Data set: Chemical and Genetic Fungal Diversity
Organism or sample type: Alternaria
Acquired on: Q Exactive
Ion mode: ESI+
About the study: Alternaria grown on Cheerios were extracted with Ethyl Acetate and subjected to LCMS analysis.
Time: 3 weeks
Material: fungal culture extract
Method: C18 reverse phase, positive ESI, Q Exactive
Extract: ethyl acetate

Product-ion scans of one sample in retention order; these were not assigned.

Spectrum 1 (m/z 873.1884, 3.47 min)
309.064[100]  595.111[90]  551.121[76]  291.053[50]  335.043[45]  353.053[32]  533.111[26]  489.121[18]  596.114[17]  471.110[14]  552.125[13]  507.131[12]  327.074[12]  273.042[12]  317.032[10]  332.080[9]  310.067[8]  358.059[6]

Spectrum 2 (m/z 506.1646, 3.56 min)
184.096[100]  295.164[23]  273.075[23]  267.170[19]  151.072[17]  139.074[8]  185.100[6]  274.079[6]  168.102[5]  261.075[5]  296.168[5]  167.070[5]  183.099[5]  255.065[4]

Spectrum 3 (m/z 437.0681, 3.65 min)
299.069[100]  316.072[75]  437.068[66]  315.064[53]  287.070[44]  317.078[19]  300.073[12]  288.074[9]  419.204[7]

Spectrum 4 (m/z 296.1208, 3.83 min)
259.096[100]  241.085[90]  203.106[61]  277.106[59]  231.101[41]  217.085[32]  260.099[32]  193.049[30]  242.089[28]  278.110[20]  213.091[19]  204.110[16]  229.085[12]  232.104[12]  205.085[12]  69.033[11]  296.120[10]  218.089[9]

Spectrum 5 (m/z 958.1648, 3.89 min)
435.052[100]  315.064[73]  287.069[51]  333.075[45]  471.073[40]  453.062[30]  399.031[30]  325.070[27]  371.036[24]  425.068[23]  307.059[23]  417.041[23]  289.049[19]  316.070[18]  389.047[12]  436.055[10]  288.074[6]  343.041[6]

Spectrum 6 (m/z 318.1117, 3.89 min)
272.080[100]  290.091[25]  295.096[15]  254.069[13]  148.075[13]  273.083[6]

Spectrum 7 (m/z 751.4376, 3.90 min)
387.213[100]  247.166[23]  388.217[13]  257.080[10]  275.091[6]

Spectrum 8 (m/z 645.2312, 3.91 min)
448.128[100]  392.065[93]  336.003[15]  449.131[11]  393.068[9]  345.016[6]

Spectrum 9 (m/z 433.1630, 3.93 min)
272.080[100]  433.163[87]  290.091[26]  254.069[15]  295.096[8]  273.083[7]  229.074[4]  236.058[4]

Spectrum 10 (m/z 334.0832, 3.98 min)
293.058[100]  270.042[63]  288.052[63]  334.084[21]  311.068[20]  294.060[9]  158.974[8]  252.030[6]  234.148[5]  289.055[5]  271.045[5]  177.091[4]

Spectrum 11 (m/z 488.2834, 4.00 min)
392.066[100]  448.128[86]  336.003[20]  263.200[13]  127.039[11]  121.099[10]  470.086[10]  345.016[8]  374.055[6]  185.132[6]  237.159[6]  267.024[5]  245.189[5]  199.095[5]  273.185[5]  93.068[5]  200.103[4]  99.042[4]

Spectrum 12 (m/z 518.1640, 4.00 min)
198.112[100]  303.049[20]  153.090[7]  151.072[6]  231.065[6]  199.115[6]

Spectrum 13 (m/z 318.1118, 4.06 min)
272.080[100]  290.091[26]  254.069[13]  295.096[13]  273.084[6]

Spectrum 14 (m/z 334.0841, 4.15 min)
293.058[100]  270.042[64]  288.052[64]  317.080[59]  272.091[31]  334.084[20]  311.068[19]  158.974[9]  294.061[8]  299.069[7]  252.030[7]  289.054[5]

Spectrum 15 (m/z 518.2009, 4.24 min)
243.065[100]  198.112[37]  261.075[13]  244.068[8]  303.086[8]  289.070[6]  217.085[5]  303.049[4]  290.074[4]

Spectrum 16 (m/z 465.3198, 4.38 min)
287.200[100]  447.309[94]  113.060[90]  465.317[87]  85.065[81]  429.298[52]  305.210[42]  446.297[34]  428.286[32]  269.189[32]  67.054[22]  433.181[21]  285.184[21]  411.287[20]  410.276[19]  299.236[18]  143.106[16]  447.195[16]

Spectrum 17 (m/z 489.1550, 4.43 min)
392.065[100]  448.128[78]  336.003[19]  449.131[11]  393.068[10]  345.016[9]  374.055[5]  391.057[4]

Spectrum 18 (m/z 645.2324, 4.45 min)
448.128[100]  392.065[96]  336.003[15]  449.131[12]  393.069[9]  345.016[6]

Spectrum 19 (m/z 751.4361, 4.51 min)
387.213[100]  247.166[31]  388.217[14]

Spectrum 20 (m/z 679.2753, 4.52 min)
377.126[100]  679.276[64]  359.116[40]  179.106[30]  237.079[27]  400.142[20]  319.153[14]  255.090[14]  378.129[11]  343.026[9]  161.096[8]  283.132[8]  301.143[7]  273.075[6]  255.136[5]  360.119[5]  139.057[5]  499.163[4]

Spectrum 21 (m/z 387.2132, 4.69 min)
387.216[100]  247.166[60]  345.177[23]  178.083[13]  248.170[6]  346.181[3]  163.036[3]  220.094[2]  327.166[2]

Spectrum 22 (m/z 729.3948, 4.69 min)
383.182[100]  369.203[32]  243.135[14]  384.185[13]  163.036[8]  229.156[6]

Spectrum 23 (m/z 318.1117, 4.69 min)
272.080[100]  295.096[27]  290.091[26]  254.069[13]  301.049[12]  287.018[10]  257.080[10]  277.085[8]  121.065[8]  291.064[7]  273.084[6]  289.033[6]  274.046[6]  276.056[5]

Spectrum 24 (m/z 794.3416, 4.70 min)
597.237[100]  392.068[62]  439.231[53]  448.128[47]  437.215[41]  391.070[35]  258.070[33]  230.075[26]  598.240[25]  370.121[19]  307.013[18]  379.139[12]  438.218[11]  335.008[11]  212.045[11]  400.133[9]  336.004[8]  228.059[7]

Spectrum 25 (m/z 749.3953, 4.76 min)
387.188[100]  345.178[44]  178.083[14]  388.191[13]  385.198[8]  386.201[5]  327.167[5]  346.181[5]

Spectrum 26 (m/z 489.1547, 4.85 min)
392.065[100]  448.128[77]  336.003[20]  393.068[11]  449.131[11]  345.016[10]  374.055[6]

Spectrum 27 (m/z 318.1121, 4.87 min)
285.039[100]  272.080[46]  286.042[40]  295.096[13]  290.091[12]  254.069[5]  229.049[5]

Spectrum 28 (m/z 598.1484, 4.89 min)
505.105[100]  523.116[93]  243.065[19]  506.108[15]  524.119[15]  271.060[11]  275.055[8]  293.065[4]

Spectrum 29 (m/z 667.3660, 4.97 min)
345.177[100]  178.083[24]  346.181[11]

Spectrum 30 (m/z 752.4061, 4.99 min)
345.177[100]  178.083[21]  346.181[11]

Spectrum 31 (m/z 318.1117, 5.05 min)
272.080[100]  295.096[28]  290.091[27]  254.069[12]  285.039[8]  277.085[6]  273.084[6]  318.113[4]

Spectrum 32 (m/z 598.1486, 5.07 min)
505.106[100]  523.116[92]  506.109[14]  524.120[12]  243.065[11]  579.292[6]  271.060[6]  477.111[5]

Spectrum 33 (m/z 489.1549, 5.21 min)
392.065[100]  448.128[79]  336.003[20]  449.131[11]  393.068[11]  345.016[10]  374.055[6]

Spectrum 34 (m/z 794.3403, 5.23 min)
579.227[100]  391.070[95]  392.068[65]  448.128[53]  307.013[42]  507.292[26]  335.008[26]  597.237[23]  580.229[22]  432.097[19]  363.076[13]  409.081[9]  336.005[9]  449.131[8]  393.069[7]  188.156[7]  439.180[6]  510.156[5]

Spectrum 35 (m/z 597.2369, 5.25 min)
391.070[100]  579.226[74]  307.013[61]  335.008[33]  392.076[25]  432.097[23]  505.104[22]  523.115[19]  580.229[17]  363.075[15]  409.081[9]  273.076[8]  243.064[8]  215.127[7]  334.073[5]  308.015[5]  271.060[4]  177.088[4]

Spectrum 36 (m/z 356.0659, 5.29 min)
328.071[100]  253.998[84]  215.140[62]  272.009[51]  226.951[19]  240.966[17]  235.987[13]  212.972[12]  216.143[11]  295.024[11]  329.073[10]  163.036[9]  295.209[8]  217.119[7]  255.000[6]  230.982[5]  273.010[4]

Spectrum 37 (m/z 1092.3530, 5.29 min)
448.128[100]  392.066[85]  336.003[14]  449.131[11]  393.068[8]  345.016[7]

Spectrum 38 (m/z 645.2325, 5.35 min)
448.128[100]  392.065[90]  336.003[14]  449.131[11]  393.068[8]  345.016[5]  374.055[4]

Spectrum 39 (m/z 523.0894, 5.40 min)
523.091[100]  467.029[56]  505.105[21]  362.007[12]  411.013[8]  468.031[7]  466.021[6]  363.014[5]  345.004[4]  397.024[4]  428.018[4]  346.012[3]  506.109[3]  424.011[3]  402.038[2]

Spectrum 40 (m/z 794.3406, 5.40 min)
597.237[100]  391.070[82]  307.013[38]  598.055[34]  392.071[26]  335.008[23]  598.240[23]  579.226[16]  432.097[15]  363.075[11]  448.128[11]  561.216[8]  409.081[7]  457.190[6]  187.148[6]  385.198[5]  431.213[4]  446.072[4]

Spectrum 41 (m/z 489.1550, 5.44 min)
392.065[100]  448.128[82]  336.003[20]  393.068[12]  449.131[12]  345.016[10]  374.055[6]  350.055[4]

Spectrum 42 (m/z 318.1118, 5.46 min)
272.080[100]  295.096[31]  290.091[27]  254.069[12]  277.085[7]  273.084[6]  318.113[6]  236.057[4]

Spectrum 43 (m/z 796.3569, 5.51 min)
599.253[100]  391.070[64]  307.013[30]  392.074[27]  600.256[23]  335.008[18]  432.097[12]  459.205[10]  363.075[10]  384.137[10]  581.242[8]  429.195[8]  448.128[7]  409.081[5]  402.148[5]

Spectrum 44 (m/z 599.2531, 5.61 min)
391.070[100]  599.253[99]  307.013[70]  335.008[40]  392.077[40]  432.096[25]  581.242[18]  363.075[17]  459.205[16]  384.137[15]  429.195[12]  402.147[10]  409.081[8]  308.016[5]  569.241[5]  334.073[5]  374.067[4]  433.102[4]

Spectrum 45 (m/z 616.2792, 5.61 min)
419.175[100]  420.178[10]

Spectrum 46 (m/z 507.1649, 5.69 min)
392.065[100]  448.128[95]  336.003[18]  462.284[16]  449.130[12]  214.107[11]  393.068[10]  345.015[7]  306.169[7]  170.117[6]  426.263[6]  374.054[5]

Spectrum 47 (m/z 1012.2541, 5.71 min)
509.076[100]  797.136[55]  771.157[53]  523.091[53]  392.065[52]  522.084[47]  448.128[47]  481.080[45]  419.175[41]  453.013[37]  494.090[35]  753.146[32]  539.086[30]  556.042[22]  521.076[20]  600.034[19]  540.093[18]  510.078[17]

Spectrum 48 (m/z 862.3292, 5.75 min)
448.128[100]  392.065[84]  311.044[19]  449.131[14]  336.003[11]  393.068[11]  119.085[10]  531.154[4]  397.081[4]  345.016[4]

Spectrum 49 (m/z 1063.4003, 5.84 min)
419.175[100]  448.128[21]  392.065[17]  420.178[11]

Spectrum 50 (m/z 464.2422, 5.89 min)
127.039[100]  464.248[77]  338.211[65]  120.081[53]  320.200[48]  99.044[48]  446.231[44]  258.148[44]  91.054[38]  173.132[33]  71.049[32]  161.096[30]  428.221[27]  83.049[26]  143.085[17]  81.070[15]  145.101[15]  189.091[15]

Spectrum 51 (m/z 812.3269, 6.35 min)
448.128[100]  392.065[62]  419.088[26]  615.222[19]  449.132[18]  393.069[9]  336.003[8]  405.073[6]  461.136[5]  616.225[5]

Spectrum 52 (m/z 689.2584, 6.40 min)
392.065[100]  448.128[96]  492.154[72]  404.066[25]  460.128[18]  436.092[16]  348.003[15]  336.003[15]  405.072[15]  449.131[13]  393.068[12]  406.080[12]  493.157[12]  461.135[11]  350.018[8]  345.016[5]  431.089[5]  462.142[5]

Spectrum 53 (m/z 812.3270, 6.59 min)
448.128[100]  392.066[67]  419.088[21]  449.131[17]  615.222[16]  336.003[9]  393.069[9]  405.072[5]  616.225[4]

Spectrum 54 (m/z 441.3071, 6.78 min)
441.307[100]  167.079[95]  119.085[39]  173.096[5]  69.070[4]  135.080[4]

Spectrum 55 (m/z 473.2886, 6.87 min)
251.091[100]  473.286[58]  229.195[39]  147.117[36]  69.070[35]  107.085[24]  83.085[22]  133.101[22]  121.101[22]  119.085[19]  95.085[19]  455.275[19]  123.117[18]  109.101[17]  161.132[17]  93.070[17]  135.117[16]  159.117[15]

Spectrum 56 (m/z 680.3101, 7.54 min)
465.131[100]  609.260[87]  680.308[48]  412.156[33]  438.143[30]  637.291[27]  610.263[21]  184.073[15]  421.141[14]  364.071[14]  466.134[12]  448.126[12]  440.189[11]  483.206[11]  442.204[10]  336.076[9]  288.052[9]  270.042[9]

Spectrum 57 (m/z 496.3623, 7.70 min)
170.117[100]  86.096[85]  132.102[76]  496.366[56]  198.112[55]  69.070[46]  83.085[45]  97.101[43]  216.123[40]  327.252[39]  102.055[28]  95.085[24]  245.226[24]  81.070[23]  111.117[21]  263.237[21]  109.101[19]  156.102[18]

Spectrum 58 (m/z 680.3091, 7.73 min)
465.131[100]  609.260[93]  680.307[44]  184.073[32]  412.156[31]  637.291[29]  438.143[29]  610.263[20]  421.141[15]  364.070[15]  440.188[13]  448.127[13]  466.134[12]  483.205[11]  442.203[9]  336.076[9]  662.295[9]  288.052[8]

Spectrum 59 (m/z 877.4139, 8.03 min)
680.309[100]  448.128[95]  438.144[80]  609.260[80]  465.131[76]  392.065[64]  662.299[57]  412.156[28]  483.206[26]  681.312[26]  364.070[26]  637.292[22]  607.245[20]  610.264[18]  336.076[18]  421.141[16]  449.133[15]  663.302[15]

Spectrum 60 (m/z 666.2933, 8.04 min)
595.245[100]  451.115[95]  666.294[48]  623.275[32]  424.129[28]  398.140[23]  596.249[19]  412.156[19]  184.073[17]  407.125[14]  434.111[12]  452.118[11]  648.284[10]  433.101[9]  465.131[8]  350.055[8]  469.189[7]  147.117[7]

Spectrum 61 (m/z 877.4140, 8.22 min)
448.128[100]  680.309[89]  438.143[84]  662.299[69]  465.131[68]  392.065[62]  609.260[60]  364.071[25]  681.312[23]  483.206[23]  607.245[19]  663.302[18]  412.156[17]  336.076[17]  637.291[16]  605.229[16]  449.132[16]  421.141[14]

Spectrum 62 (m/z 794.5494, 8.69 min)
597.448[100]  220.094[59]  794.551[48]  319.224[47]  598.451[23]  184.073[19]  81.070[5]  320.227[5]  579.436[4]

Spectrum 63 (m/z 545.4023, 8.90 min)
177.088[100]  207.099[58]  283.151[19]  253.140[14]  329.192[9]  133.101[8]  221.080[7]  437.323[6]  267.086[6]  223.096[5]  183.065[5]  277.142[5]  169.043[4]

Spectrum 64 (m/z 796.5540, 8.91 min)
184.073[100]  599.462[18]  796.561[12]  220.094[11]  86.096[9]  321.239[8]  600.467[4]

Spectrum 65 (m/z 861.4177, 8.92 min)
438.144[100]  448.128[71]  465.131[42]  607.245[37]  392.065[28]  364.071[26]  499.201[25]  664.314[21]  336.075[21]  476.159[19]  184.073[15]  392.139[14]  439.146[13]  449.132[12]  420.087[11]  608.250[11]  311.043[10]  621.260[8]

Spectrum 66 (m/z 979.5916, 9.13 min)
979.593[100]  699.353[41]  537.302[29]  306.279[8]  700.357[7]  817.540[5]  538.306[4]  199.132[3]  575.502[3]  184.073[3]  339.288[2]  309.277[2]  347.094[2]

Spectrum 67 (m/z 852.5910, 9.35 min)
655.488[100]  852.591[45]  220.094[45]  656.492[23]  319.223[12]  199.132[8]  309.278[6]  310.282[5]  375.249[5]

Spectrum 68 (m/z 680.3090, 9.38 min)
609.260[100]  465.131[99]  680.309[49]  412.156[38]  637.291[34]  438.143[22]  610.264[20]  421.141[15]  466.134[13]  440.188[13]  364.071[12]  448.126[10]  442.203[9]  270.042[9]  447.117[9]  453.183[9]  483.205[8]  336.076[8]

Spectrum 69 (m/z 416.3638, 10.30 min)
416.364[100]  151.075[98]  191.106[30]  150.067[28]  152.082[11]  200.091[6]  398.268[6]  164.083[5]  177.091[4]

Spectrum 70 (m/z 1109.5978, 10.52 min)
501.216[100]  680.309[92]  609.259[89]  894.481[73]  465.131[69]  912.491[61]  412.156[55]  430.166[36]  484.214[34]  483.206[33]  637.291[28]  841.441[28]  502.222[27]  895.483[24]  681.312[22]  823.433[21]  438.142[21]  610.261[19]

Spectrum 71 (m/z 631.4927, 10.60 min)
474.312[100]  586.437[57]  418.250[43]  530.375[42]  631.489[31]  362.187[19]  475.315[18]  587.440[16]  531.378[10]  419.252[9]  319.223[5]  57.070[4]

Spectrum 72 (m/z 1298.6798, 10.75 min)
1298.676[100]  1132.582[88]  1131.580[79]  912.492[71]  484.213[62]  935.482[59]  412.156[58]  913.495[56]  936.486[49]  502.224[40]  841.442[40]  525.241[37]  842.444[35]  236.089[29]  703.296[28]  485.219[24]  702.289[24]  380.219[23]

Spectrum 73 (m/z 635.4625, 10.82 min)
635.463[100]  495.416[32]  163.036[8]  496.420[6]

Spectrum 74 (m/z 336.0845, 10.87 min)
229.959[100]  336.085[68]  313.069[41]  238.996[40]  295.058[24]  233.991[12]  211.001[12]  257.006[12]  280.023[11]  187.985[8]  290.053[7]  215.980[7]  198.112[7]  314.071[6]
